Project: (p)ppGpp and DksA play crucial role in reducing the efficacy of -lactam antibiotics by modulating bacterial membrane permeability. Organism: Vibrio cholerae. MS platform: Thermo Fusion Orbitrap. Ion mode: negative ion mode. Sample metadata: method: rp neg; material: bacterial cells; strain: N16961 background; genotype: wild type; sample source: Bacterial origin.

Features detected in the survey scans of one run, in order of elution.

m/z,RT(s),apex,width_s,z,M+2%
434.8721,711,1.7e4,19,-,-
554.8694,711,1.2e4,19,-,-
706.8224,711,1.2e4,20,-,-
676.4561,711,1.2e4,16,-,-
235.8582,711,1.1e4,23,-,-
290.8736,711,1.1e4,27,-,-
396.1464,711,1.1e4,22,-,-
218.9887,711,1.0e4,20,-,-
418.8946,711,9.8e3,14,-,-
328.8896,711,8.8e3,16,-,-
125.8730,711,8.7e3,21,-,-
364.8698,711,8.5e3,11,-,-
622.8570,711,8.4e3,25,-,-
150.9467,711,7.6e3,43,-,-
319.8896,711,7.3e3,27,-,-
373.9143,711,6.7e3,23,-,-
222.8860,711,6.4e3,29,-,-
321.9043,713,3.3e4,27,-,-
160.9761,713,3.0e4,68,-,-
570.8472,713,2.5e4,23,-,-
498.8478,713,2.1e4,23,-,-
469.2843,713,1.9e4,14,-,-
566.8351,713,1.9e4,25,-,-
305.9267,713,1.8e4,29,-,-
182.8609,713,1.6e4,29,-,-
492.8989,713,1.5e4,36,-,-
320.8865,713,1.4e4,46,-,-
352.9123,713,1.3e4,36,-,-
126.8808,713,1.2e4,39,-,-
284.9248,713,1.1e4,41,-,-
201.8892,713,9.1e3,30,-,-
281.8638,713,8.4e3,25,-,-
396.8682,713,8.1e3,22,-,-
628.8060,713,7.5e3,23,-,-
320.8489,713,7.2e3,21,-,-
389.8918,714,2.5e4,27,-,-
436.8772,714,2.5e4,41,-,-
430.8603,714,2.2e4,23,-,-
138.8690,714,2.2e4,25,-,-
138.8707,714,1.9e4,25,-,-
188.8938,714,1.8e4,30,-,-
266.9103,714,1.7e4,32,-,-
233.8611,714,1.7e4,19,-,-
184.8578,714,1.5e4,29,-,-
873.4906,714,1.4e4,27,1,-
199.8489,714,1.3e4,21,-,-
593.8543,714,1.3e4,27,-,-
453.8674,714,1.2e4,36,-,-
94.9249,714,1.2e4,36,-,-
140.8678,714,1.2e4,23,-,-
388.8744,714,1.1e4,34,-,-
290.9342,714,1.1e4,29,-,-
298.8875,714,9.3e3,27,-,-
146.9008,714,8.9e3,32,-,-
447.8505,714,7.9e3,14,-,-
225.9267,714,7.8e3,20,-,-
292.8706,714,6.6e3,23,-,-
146.9829,714,6.5e3,14,-,-
154.9327,716,3.6e4,36,-,-
208.9365,716,2.7e4,25,-,-
182.8588,716,2.5e4,23,-,-
156.9296,716,2.2e4,41,-,-
82.9539,716,2.1e4,46,-,-
234.9119,716,2.0e4,30,-,-
134.8945,716,2.0e4,43,-,-
362.8726,716,1.9e4,23,-,-
504.8647,716,1.8e4,39,-,-
317.8925,716,1.7e4,34,-,-
525.8668,716,1.6e4,30,-,-
92.9278,716,1.4e4,45,-,-
249.9050,716,1.4e4,34,-,-
379.9311,716,1.3e4,41,-,-
163.8973,716,1.3e4,30,-,-
144.9039,716,1.1e4,25,-,-
185.9112,716,1.1e4,27,-,-
799.4539,716,1.1e4,34,-,-
257.8193,716,1.0e4,25,-,-
271.8350,716,9.7e3,22,-,-
871.4748,716,9.5e3,29,-,-
406.8811,716,9.5e3,27,-,-
270.9061,716,8.2e3,28,-,-
269.8380,716,8.2e3,14,-,-
360.8580,716,7.7e3,25,-,-
112.9397,716,7.4e3,29,-,-
230.9000,716,7.0e3,34,-,-
354.9095,716,7.0e3,36,-,-
774.8091,716,6.8e3,20,-,-
181.9174,718,2.5e4,29,-,-
321.2107,718,2.4e4,18,-,-
190.8908,718,1.9e4,32,-,-
202.9184,718,1.5e4,39,-,-
334.8977,718,1.5e4,38,-,-
328.8808,718,1.5e4,25,-,-
199.8511,718,1.3e4,16,-,-
110.9428,718,1.3e4,36,-,-
167.9316,718,1.3e4,27,-,-
358.8610,718,1.2e4,27,-,-
201.8481,718,1.0e4,20,-,-
464.8557,718,9.7e3,18,-,-
218.9344,718,9.7e3,29,-,-
154.8984,718,9.6e3,27,-,-
899.5063,718,9.6e3,18,-,-
696.7932,718,8.4e3,16,-,-
183.9144,718,7.7e3,30,-,-
318.8520,718,7.3e3,16,-,-
702.8103,718,5.9e3,30,-,-
644.8515,720,2.2e4,32,-,-
385.8801,720,2.1e4,29,-,-
158.9284,720,1.4e4,43,-,-
392.8565,720,1.2e4,21,-,-
296.8905,720,1.2e4,41,-,-
712.8387,720,1.1e4,30,-,-
338.8940,720,1.0e4,21,-,-
560.8864,720,9.9e3,34,-,-
545.2288,720,8.7e3,20,-,-
452.8510,720,8.6e3,41,-,-
387.8768,720,8.6e3,25,-,-
336.8946,720,8.5e3,21,-,-
473.8527,720,7.9e3,16,-,-
344.9115,720,7.5e3,28,-,-
192.8896,720,6.9e3,20,-,-
541.8402,720,5.9e3,30,-,-
311.8756,720,5.4e3,13,-,-
200.9196,721,2.4e4,36,-,-
243.9563,721,2.0e4,37,-,-
374.9067,721,1.9e4,57,-,-
311.9438,721,1.5e4,39,-,-
174.0020,721,1.5e4,68,-,-
524.8498,721,1.4e4,34,-,-
324.8689,721,1.1e4,27,-,-
268.9072,721,1.0e4,38,-,-
660.8250,721,1.0e4,30,-,-
276.9241,721,1.0e4,27,-,-
326.8659,721,9.7e3,32,-,-
328.9038,721,9.0e3,61,-,-
401.8533,721,8.3e3,27,-,-
125.0007,721,7.8e3,18,-,-
480.3098,721,7.4e3,9,-,-
396.8518,721,6.6e3,12,-,-
650.7964,721,4.7e3,27,-,-
543.2133,723,2.4e4,27,-,-
531.8836,723,1.6e4,41,-,-
456.8622,723,1.2e4,41,-,-
404.8821,723,1.1e4,34,-,-
379.9223,723,1.1e4,35,-,-
634.8228,723,9.8e3,34,-,-
256.8814,723,7.8e3,30,-,-
426.8485,723,7.7e3,20,-,-
412.8991,723,7.7e3,28,-,-
571.2447,723,7.3e3,23,-,-
661.8415,723,6.0e3,20,-,-
192.9589,723,5.5e3,11,-,-
514.8213,723,4.8e3,20,-,-
463.8962,725,2.3e4,45,-,-
384.8629,725,1.4e4,55,-,-
394.8533,725,9.2e3,25,-,-
521.8549,725,8.8e3,41,-,-
325.9066,725,6.7e3,48,-,-
614.2732,725,5.3e3,14,-,-
362.9410,727,3.1e4,50,-,-
462.8797,727,2.2e4,39,-,-
264.9346,727,1.9e4,50,-,-
323.9095,727,1.6e4,66,-,-
240.9289,727,1.6e4,55,-,-
592.8376,727,1.4e4,34,-,-
650.8684,727,1.0e4,37,-,-
640.8399,727,7.7e3,37,-,-
281.9248,727,7.6e3,23,-,-
589.8425,727,6.5e3,23,-,-
480.8864,727,5.6e3,20,-,-
609.8277,727,5.5e3,20,-,-
599.7990,727,4.8e3,16,-,-
333.9383,729,3.4e4,62,-,-
572.8523,729,1.2e4,46,-,-
308.9164,729,1.2e4,51,-,-
155.0097,729,1.2e4,84,-,-
255.9220,729,1.2e4,64,-,-
391.8970,729,9.1e3,51,-,-
228.9029,729,8.4e3,50,-,-
254.9058,729,6.5e3,44,-,-
282.9411,729,5.4e3,50,-,-
313.8808,729,5.1e3,43,-,-
402.8852,730,2.2e4,30,-,-
332.9222,730,1.9e4,41,-,-
442.8941,730,1.3e4,53,-,-
162.9398,730,1.1e4,37,-,-
599.8712,730,1.1e4,41,-,-
520.8386,730,9.6e3,21,-,-
350.9285,730,7.5e3,85,-,-
485.8872,730,6.8e3,30,-,-
257.9191,730,6.7e3,32,-,-
364.9388,730,5.3e3,27,-,-
530.8672,732,1.8e4,41,-,-
396.8912,732,8.8e3,43,-,-
582.8088,732,8.2e3,23,-,-
322.8933,732,7.9e3,39,-,-
728.8124,732,7.3e3,28,-,-
390.8808,732,7.2e3,34,-,-
376.9039,732,7.1e3,30,-,-
578.8692,732,6.6e3,37,-,-
